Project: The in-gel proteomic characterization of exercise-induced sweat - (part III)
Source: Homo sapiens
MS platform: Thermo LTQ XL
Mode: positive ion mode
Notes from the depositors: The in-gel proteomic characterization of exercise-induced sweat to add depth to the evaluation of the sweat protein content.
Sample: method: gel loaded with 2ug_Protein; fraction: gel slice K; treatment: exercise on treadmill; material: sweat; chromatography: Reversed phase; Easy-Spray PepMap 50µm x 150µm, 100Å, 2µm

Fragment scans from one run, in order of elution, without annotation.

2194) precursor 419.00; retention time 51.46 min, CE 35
401.15:100 330.11:57 324.27:38 400.34:30 329.07:24 403.18:23 331.19:20 328.14:16 347.28:14 377.12:13 402.14:11 374.96:11 325.25:10 373.92:7 348.16:7 372.53:6 399.23:6 382.94:6 398.28:6 341.98:5 304.12:5 359.05:5 339.10:4 282.15:4 394.06:4 360.09:4 253.23:4 389.12:3

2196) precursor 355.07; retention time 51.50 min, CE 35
267.06:100 285.03:18 339.12:5 337.20:3 269.02:2 336.45:2

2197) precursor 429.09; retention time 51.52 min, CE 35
341.09:100 358.80:8 318.99:5 411.05:5 358.10:5 410.15:2 209.04:2 392.97:2 315.10:1 335.05:1

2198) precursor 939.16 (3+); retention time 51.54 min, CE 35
1238.13:100 1237.14:94 1168.73:73 1451.76:72 1236.42:67 636.39:56 584.73:54 1353.97:54 1452.97:53 1352.93:51 526.46:49 1281.87:48 893.11:44 1091.31:44 896.75:43 677.13:42 1006.67:42 899.14:40 1126.09:40 1286.47:40 1069.79:39 1171.44:38 1581.24:37 1348.08:37 669.29:36 1464.03:36 840.87:36 1335.41:35

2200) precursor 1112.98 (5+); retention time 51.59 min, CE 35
1253.55:100 1139.38:86 959.11:73 1094.33:73 1373.69:62 1049.45:57 1260.41:56 1251.04:55 1059.77:55 1091.85:53 1282.01:50 1201.99:49 1334.84:41 1172.19:40 1158.12:40 1143.20:40 1027.29:40 1297.46:39 1224.80:38 1437.72:37 1258.52:37 1165.20:35 1468.31:34 883.11:34 1388.21:32 951.78:32 1278.34:32 1439.64:32

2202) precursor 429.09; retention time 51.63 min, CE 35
341.08:100 358.67:11 318.98:5 411.04:5 410.20:3 209.07:2 385.01:1 357.75:1 357.06:1 325.06:1

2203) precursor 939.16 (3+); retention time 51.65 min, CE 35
585.13:100 1236.93:62 1281.88:60 1168.73:60 669.57:59 893.66:59 921.34:48 636.39:43 627.57:40 1452.89:39 1352.95:38 1074.68:36 983.24:34 1236.28:32 1170.07:32 1237.74:32 909.53:30 765.40:29 1347.77:29 641.60:29 1451.77:28 911.87:27 1135.76:27 632.63:27 1534.95:26 1091.70:26 825.45:26 925.93:26

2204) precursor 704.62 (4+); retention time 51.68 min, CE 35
768.23:100 874.23:79 732.51:70 824.52:65 687.10:59 676.86:59 686.38:55 584.89:46 683.07:38 641.28:34 897.65:28 733.16:27 668.14:26 960.38:26 909.75:26 589.89:24 890.82:24 645.30:23 659.81:22 526.46:22 857.57:20 825.20:19 535.55:19 644.53:19 661.26:18 759.48:18 677.58:17 685.59:17

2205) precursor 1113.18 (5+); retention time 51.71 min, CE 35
1075.71:100 1225.13:97 1253.75:93 1191.96:87 1282.70:74 951.72:71 1171.72:70 1053.31:68 1094.59:58 1186.26:58 1312.34:52 1175.60:50 1438.46:49 879.63:47 1248.78:47 1592.11:46 1097.84:46 828.11:45 1220.80:42 1865.86:41 1225.92:40 1048.93:40 1167.23:39 1471.79:39 1032.65:39 1339.86:37 910.27:36 1113.21:36

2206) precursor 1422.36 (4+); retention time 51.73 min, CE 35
1401.21:100 1332.96:90 1322.39:83 1333.78:72 1404.71:59 1305.60:46 1096.04:45 1078.20:38 1307.59:36 1213.75:35 1285.29:33 767.63:33 1250.96:29 1399.29:26 1001.02:23 1403.51:22 1570.68:20 1391.10:19 1387.65:19 978.05:18 927.94:17 1190.44:16 1178.25:13 630.54:9

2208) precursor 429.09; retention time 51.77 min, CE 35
341.05:100 358.67:11 411.13:5 319.02:4 410.26:3 358.00:2 357.23:2 392.94:1 334.99:1

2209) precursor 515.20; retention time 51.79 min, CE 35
329.26:100 497.14:22 330.29:21 496.33:6 421.07:5 345.32:5 456.07:4 471.23:3 408.21:3 495.07:3 401.11:3 454.87:3 343.92:3 470.11:3 480.31:3 457.34:2 478.61:2 498.16:2 487.60:2 400.33:2 210.25:2 235.22:2 474.16:2 505.56:2 485.35:2 491.58:1 453.23:1 436.98:1

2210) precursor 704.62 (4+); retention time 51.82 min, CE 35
768.29:100 686.08:52 874.25:52 824.45:51 890.66:50 732.51:46 641.59:38 585.03:35 825.30:32 645.01:30 568.16:29 687.03:27 676.93:25 632.53:22 526.24:22 685.11:20 640.45:19 535.44:18 909.90:17 645.94:16 575.95:15 667.90:15 759.39:14 449.35:14 874.86:14 683.03:14 591.16:13 687.83:13

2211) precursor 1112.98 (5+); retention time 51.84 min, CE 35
1225.05:100 1171.39:69 1220.46:42 1176.12:39 958.82:34 1437.85:31 1213.64:30 951.36:25 1317.57:22 1134.47:22 1258.73:21 1167.06:21 1066.12:21 1343.75:21 1005.57:20 960.36:18 1281.36:18 967.25:18 1250.75:17 1241.02:17 959.58:16 1196.55:16 1235.57:15 1092.44:15 1203.12:14 1046.56:14 550.62:14 999.80:14

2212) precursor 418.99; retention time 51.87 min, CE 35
401.13:100 330.03:32 400.31:29 403.14:28 329.03:22 331.04:15 324.22:15 325.06:14 418.83:11 347.21:8 398.58:6 402.03:6 328.26:6 344.02:6 372.31:6 378.06:6 390.05:5 377.29:4 391.20:4 383.12:4 359.63:4 323.44:4 404.32:4 375.09:4 345.04:4 300.23:4 291.94:3 303.91:3

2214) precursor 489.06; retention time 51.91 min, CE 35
401.10:100 471.29:21 470.53:13 395.18:5 430.00:4 469.34:4 429.08:3 445.13:3 417.62:3 418.47:3 375.34:3 373.58:2 448.04:2 444.26:2 353.28:2 394.22:2 489.16:2 443.11:2 389.28:2 454.34:2 466.89:2 453.22:2 433.04:1 460.52:1 450.54:1 374.70:1 355.19:1 363.36:1

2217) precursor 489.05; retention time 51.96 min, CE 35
401.03:100 471.19:26 470.31:11 429.17:7 429.97:6 395.06:4 445.17:3 447.90:3 394.15:3 418.90:3 472.07:3 469.49:3 418.12:3 452.72:3 443.69:2 446.76:2 442.73:2 468.22:2 374.39:2 245.87:2 375.26:2 412.43:2 450.78:2 393.13:2 453.36:2 389.28:1 454.41:1 417.04:1

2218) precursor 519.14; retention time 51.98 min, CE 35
501.09:100 281.15:53 503.05:38 500.27:34 499.08:19 477.99:18 405.42:16 425.22:16 460.13:16 483.20:14 458.95:14 481.06:12 404.48:10 341.07:9 471.99:8 498.18:8 474.80:7 455.35:7 519.00:7 424.57:7 298.94:7 473.21:6 461.84:6 502.35:6 482.27:6 423.05:5 488.67:5 332.32:5

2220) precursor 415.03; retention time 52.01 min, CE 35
326.98:100 344.86:11 397.09:9 396.16:5 399.05:3 321.04:3 344.04:3 301.14:2 394.99:2 378.99:1 414.99:1 355.95:1 341.05:1 373.83:1

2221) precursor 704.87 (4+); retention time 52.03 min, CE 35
824.70:100 768.17:96 732.70:76 677.17:66 641.59:47 584.90:46 874.40:45 687.17:45 890.63:41 668.30:39 686.19:39 535.29:30 960.14:30 644.90:26 646.02:21 526.44:21 590.35:20 575.66:19 857.75:19 490.84:17 591.42:16 659.03:15 640.41:15 568.74:15 897.49:15 684.73:14 585.53:14 449.50:14

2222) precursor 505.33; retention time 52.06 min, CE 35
487.17:100 283.15:90 281.07:54 417.15:40 473.26:39 282.16:34 486.50:25 411.04:25 489.16:21 391.14:19 488.08:19 446.00:19 447.34:18 343.27:15 415.09:11 429.39:11 342.57:10 464.07:9 469.02:9 465.11:9 300.98:9 505.01:8 411.97:7 459.11:7 416.28:7 390.40:6 468.21:6 266.89:6

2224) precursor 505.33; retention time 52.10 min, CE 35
283.21:100 487.21:93 473.16:77 281.08:74 489.13:47 486.60:45 282.19:45 447.29:38 417.17:36 411.07:31 461.01:21 446.05:19 484.95:18 429.44:17 469.04:16 391.35:15 415.09:15 343.04:12 221.13:12 390.70:11 371.32:11 298.56:11 407.53:10 487.92:10 463.97:9 477.15:9 445.01:8 448.40:8

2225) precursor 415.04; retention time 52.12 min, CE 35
327.04:100 321.02:16 344.81:14 397.13:8 399.10:5 396.18:5 370.36:2 378.70:1 369.14:1 371.34:1 414.95:1 355.42:1 374.09:1 344.05:1

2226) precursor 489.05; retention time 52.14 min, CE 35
401.06:100 471.19:20 473.09:15 470.45:12 461.04:4 375.09:4 429.97:4 417.63:4 452.46:3 469.28:3 429.19:3 418.39:3 453.17:3 442.87:3 445.14:3 472.25:3 395.11:3 468.20:2 447.91:2 444.29:2 425.49:2 394.29:2 384.62:2 393.18:2 403.89:2 342.53:2 416.41:2 341.55:2

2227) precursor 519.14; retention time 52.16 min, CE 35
501.07:100 281.03:50 503.12:48 500.30:30 460.18:28 404.60:27 405.21:21 502.35:19 478.02:15 424.89:14 483.28:14 472.79:14 499.30:13 475.21:11 459.17:11 287.14:10 498.40:10 473.48:9 461.10:8 422.97:8 430.45:7 504.21:7 454.04:6 391.20:6 393.36:6 490.55:5 476.16:5 482.02:5

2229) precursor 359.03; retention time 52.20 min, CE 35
341.07:100 270.04:25 269.06:22 343.06:15 340.40:15 327.10:12 271.01:10 339.12:9 287.98:7 268.02:7 287.09:7 265.30:4 342.18:4 331.04:3 359.09:3 317.98:3 317.16:2 300.11:2 276.96:2 312.86:2 302.14:2 344.41:2 295.96:2 232.09:1 289.06:1 267.01:1 299.17:1 330.36:1

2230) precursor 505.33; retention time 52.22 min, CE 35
473.20:100 487.14:91 283.14:53 488.98:46 281.20:37 417.12:30 411.01:16 282.28:15 447.34:15 429.31:15 391.08:12 446.17:12 371.57:12 484.99:10 329.34:9 331.29:9 460.33:8 459.23:8 504.96:8 300.52:7 343.01:7 313.41:7 469.06:6 273.24:6 298.68:6 445.07:5 448.56:5 476.42:5

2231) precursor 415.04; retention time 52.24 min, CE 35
327.03:100 321.05:15 344.74:14 397.04:9 399.12:6 396.09:3 394.92:2 355.16:1 398.19:1 301.09:1 371.09:1 384.93:1 415.08:1 368.98:1

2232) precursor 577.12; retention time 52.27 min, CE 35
559.26:100 558.39:68 355.29:64 221.05:37 281.16:28 557.07:27 518.15:25 415.24:20 463.18:20 541.23:18 441.14:16 483.17:15 577.00:14 489.26:13 534.74:13 535.77:13 401.14:13 354.60:12 531.14:12 507.03:12 462.33:12 549.49:11 562.31:10 498.23:10 547.19:9 533.22:9 477.00:9 267.21:8

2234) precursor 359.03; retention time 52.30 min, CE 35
341.06:100 270.10:23 340.33:16 269.10:13 358.64:12 271.15:10 326.93:10 339.11:7 268.31:6 323.28:5 342.97:5 267.43:4 287.22:4 342.14:3 285.20:3 330.99:3 299.59:3 314.96:3 344.96:3 288.12:2 322.38:2 265.06:2 317.02:2 317.96:2 313.35:1 302.23:1 305.27:1 289.03:1

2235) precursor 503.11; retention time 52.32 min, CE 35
281.04:100 415.04:26 485.09:19 341.06:12 484.30:7 298.22:7 299.02:6 221.12:6 389.13:6 483.32:5 443.47:4 265.07:3 487.22:3 486.17:3 458.92:3 467.18:3 409.11:3 475.42:2 367.31:2 481.87:2 482.64:2 457.07:2 406.88:2 444.38:1 471.12:1 502.99:1 466.37:1 297.37:1

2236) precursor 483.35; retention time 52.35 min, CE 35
465.08:100 389.13:24 369.04:22 463.04:19 424.08:19 447.17:15 455.07:14 482.99:13 174.98:11 233.16:10 290.68:10 438.97:9 466.11:8 437.20:8 390.03:8 453.05:7 438.23:7 425.17:7 464.38:6 441.80:6 467.15:6 423.28:5 347.19:5 442.74:5 411.28:5 369.97:4 263.06:4 445.07:4

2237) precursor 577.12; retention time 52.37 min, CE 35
559.16:100 355.20:52 558.35:48 221.03:36 557.25:31 540.67:28 518.07:24 560.18:22 531.31:22 483.08:22 463.11:20 281.07:20 489.08:18 449.40:18 533.28:18 415.09:18 267.11:14 561.90:14 517.33:13 481.13:12 478.74:11 561.15:9 545.85:9 298.35:9 441.25:9 487.33:9 473.10:8 556.58:8

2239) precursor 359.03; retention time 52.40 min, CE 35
340.97:100 270.14:20 327.10:11 269.38:11 271.09:9 318.13:8 268.59:8 343.11:6 288.05:5 342.17:4 287.33:4 339.03:4 323.16:3 286.54:2 288.99:2 330.88:2 273.13:2 264.95:2 316.94:2 301.02:2 279.08:2 245.17:2 313.29:1 315.14:1 267.13:1 304.95:1 244.13:1 300.04:1

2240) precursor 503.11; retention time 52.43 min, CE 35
281.17:100 415.18:27 485.23:17 341.09:12 484.45:8 298.20:8 221.07:7 299.06:6 443.18:5 265.18:5 483.17:4 389.13:3 414.47:3 487.12:3 444.06:3 406.93:3 409.08:2 467.28:2 462.01:2 460.86:2 459.44:2 388.45:2 486.39:2 358.90:2 249.07:2 457.05:2 482.27:2 466.23:2

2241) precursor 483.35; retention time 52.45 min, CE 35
465.03:100 389.02:22 466.15:19 175.03:17 463.08:16 423.88:15 233.19:14 447.34:13 390.10:12 347.22:9 369.07:8 442.10:8 436.79:8 290.92:7 483.05:7 309.31:6 446.47:6 438.95:6 425.07:5 326.96:5 468.72:5 439.61:4 343.27:4 453.71:4 328.88:4 341.07:4 452.22:4 421.03:4

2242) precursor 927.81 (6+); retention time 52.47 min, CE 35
908.97:100 1201.66:89 1138.33:54 1144.74:45 1008.33:41 854.12:41 968.66:37 909.96:35 878.46:35 1197.52:33 899.23:31 1110.91:31 1129.47:30 868.03:30 1157.68:29 1192.36:29 1296.67:29 882.43:28 891.17:28 845.51:28 907.36:27 958.06:26 1145.66:26 1130.42:25 583.34:24 972.85:23 780.25:23 1076.16:23

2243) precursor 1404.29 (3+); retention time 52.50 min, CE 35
1589.93:100 1380.70:79 1454.65:74 1377.19:60 1639.69:51 943.46:33 1700.40:31 1992.28:25 1383.31:23 1268.42:18 1111.38:16 1378.18:16 851.26:15 1045.65:11 649.49:10 1385.93:10 1863.21:9 1375.73:8 1331.65:8 1387.07:5 1368.33:5

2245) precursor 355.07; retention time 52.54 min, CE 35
267.03:100 284.96:20 337.07:3 339.21:3 269.00:2 338.61:1

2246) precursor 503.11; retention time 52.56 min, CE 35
281.06:100 415.08:27 485.22:17 341.11:13 221.17:9 484.31:7 298.95:6 389.09:5 461.95:4 409.06:4 466.53:3 443.40:3 265.08:3 483.10:3 444.25:3 298.30:3 407.21:3 457.14:2 459.07:2 248.97:2 487.00:2 467.48:2 358.49:2 502.82:2 388.13:2 446.40:2 482.38:1 297.59:1

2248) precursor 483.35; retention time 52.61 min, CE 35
465.11:100 388.89:25 437.03:24 423.80:17 389.87:15 466.34:14 463.13:13 175.07:12 438.95:11 369.26:11 441.94:11 454.98:10 233.02:10 291.35:9 459.54:8 424.80:8 406.99:7 447.71:7 347.10:6 438.03:6 445.17:5 473.90:5 406.03:5 426.16:4 347.97:4 393.91:4 411.34:4 446.83:4

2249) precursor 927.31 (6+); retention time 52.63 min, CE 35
908.93:100 1037.91:55 798.65:45 868.34:43 827.45:40 1154.30:39 880.71:38 1192.39:36 904.17:33 1186.43:33 892.00:32 1193.17:30 894.10:30 1125.10:29 1130.33:28 1148.74:27 909.83:27 1173.70:26 1193.93:24 1094.91:23 985.02:23 968.31:23 1038.91:22 813.07:22 1234.52:22 903.39:21 1149.74:21 1160.32:21

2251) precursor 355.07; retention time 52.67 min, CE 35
267.02:100 284.98:17 339.02:5 337.24:4 269.04:2 336.54:1

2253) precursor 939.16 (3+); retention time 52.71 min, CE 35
669.22:100 1352.72:90 1452.69:85 585.16:71 1236.91:68 1074.63:67 1286.07:66 920.90:65 893.56:64 1069.67:64 1238.01:57 1451.83:55 928.63:53 1347.66:52 535.06:46 1282.03:45 1335.71:45 917.81:45 1364.57:44 1082.01:44 766.49:41 1353.78:41 894.59:41 726.68:40 895.60:40 1168.60:39 1007.09:36 909.53:36

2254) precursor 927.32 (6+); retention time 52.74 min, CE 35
904.09:100 909.17:80 1296.74:71 943.97:66 1182.19:65 916.43:64 845.71:63 898.30:63 1154.88:53 827.60:51 1066.05:45 968.46:40 875.09:38 758.57:38 1179.49:37 1004.80:36 813.11:35 908.14:34 886.47:33 1035.40:33 793.64:29 798.92:29 1201.29:28 780.37:28 912.35:27 1025.75:27 853.95:27 1192.90:27

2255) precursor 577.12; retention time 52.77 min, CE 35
559.07:100 518.03:45 558.18:34 355.12:34 557.23:30 221.11:27 482.98:23 567.49:21 463.14:18 541.19:17 281.04:17 415.08:15 560.32:14 489.04:13 556.12:13 516.59:12 440.99:11 530.53:9 532.38:9 535.18:8 514.42:7 267.16:7 540.56:7 480.14:6 513.36:6 504.63:6 400.96:6 320.26:6

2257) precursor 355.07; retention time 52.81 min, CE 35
267.02:100 285.06:17 339.07:5 337.02:4 269.04:2 284.43:1 336.06:1

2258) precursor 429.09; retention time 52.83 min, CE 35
341.14:100 358.37:7 318.99:5 411.14:5 359.00:4 410.31:2 209.06:1 357.51:1 369.24:1 335.18:1 388.07:1 409.60:1

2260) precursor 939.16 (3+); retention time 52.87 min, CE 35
920.78:100 1236.86:74 1069.45:71 1074.31:60 893.04:54 1451.94:53 1352.83:52 1143.50:49 585.10:49 908.88:49 768.03:43 669.48:43 798.58:43 732.52:43 1091.14:40 677.02:38 1237.81:37 907.36:37 893.81:36 1065.66:35 1464.97:35 765.57:34 1125.21:34 921.78:34 1171.62:32 627.21:32 1010.86:30 1204.70:30

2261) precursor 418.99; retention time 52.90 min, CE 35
401.14:100 400.49:49 330.03:29 403.00:27 329.01:19 324.19:16 359.19:15 324.98:14 402.02:10 383.01:9 378.04:9 372.98:8 399.11:8 331.11:8 328.18:7 304.25:7 355.15:6 346.91:6 375.23:6 391.09:6 347.74:5 360.06:5 418.77:4 343.25:4 374.28:4 333.13:4 398.23:4 405.23:3

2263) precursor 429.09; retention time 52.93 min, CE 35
341.06:100 358.63:12 319.08:7 411.16:6 410.39:5 357.65:3 208.99:2 370.17:1 325.13:1
